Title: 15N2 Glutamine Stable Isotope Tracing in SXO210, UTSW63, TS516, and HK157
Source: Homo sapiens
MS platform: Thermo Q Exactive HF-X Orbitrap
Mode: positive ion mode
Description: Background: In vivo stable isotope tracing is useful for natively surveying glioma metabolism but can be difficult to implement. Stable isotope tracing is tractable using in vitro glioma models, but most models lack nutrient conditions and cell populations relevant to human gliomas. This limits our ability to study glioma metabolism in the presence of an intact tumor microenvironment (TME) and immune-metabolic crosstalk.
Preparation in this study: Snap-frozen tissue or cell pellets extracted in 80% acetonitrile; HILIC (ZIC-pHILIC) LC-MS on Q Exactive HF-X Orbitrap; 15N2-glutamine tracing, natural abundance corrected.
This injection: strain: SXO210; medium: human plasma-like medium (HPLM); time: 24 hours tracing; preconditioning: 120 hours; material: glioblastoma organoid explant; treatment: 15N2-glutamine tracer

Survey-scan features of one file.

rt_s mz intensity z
215 260.185 2.2e5 -
215 118.065 2.2e5 -
215 184.169 2.1e5 -
215 212.604 2.1e5 -
215 332.444 2.0e5 -
215 304.335 1.8e5 -
215 135.116 1.6e5 -
215 213.094 1.6e5 -
215 123.079 1.5e5 -
215 604.535 1.5e5 -
215 353.351 1.3e5 -
215 792.996 1.2e5 -
215 123.080 1.2e5 -
215 92.057 1.1e5 -
216 304.289 1.1e6 -
216 209.041 8.4e5 -
216 104.016 5.9e5 -
216 459.163 5.2e5 1
216 341.304 4.7e5 -
216 583.321 4.1e5 1
216 170.153 4.0e5 -
216 416.372 3.8e5 -
216 792.564 3.5e5 -
216 258.169 3.0e5 -
216 256.154 2.8e5 -
216 169.133 2.8e5 -
216 402.211 2.7e5 -
216 214.098 2.4e5 -
216 84.081 2.4e5 -
216 601.332 2.2e5 -
216 153.127 2.1e5 -
216 227.622 1.7e5 -
216 228.123 1.7e5 -
216 570.281 1.6e5 -
216 105.070 1.4e5 -
216 240.159 1.4e5 -
216 239.175 1.4e5 -
216 77.802 1.3e5 -
216 610.369 1.3e5 -
216 262.110 1.3e5 -
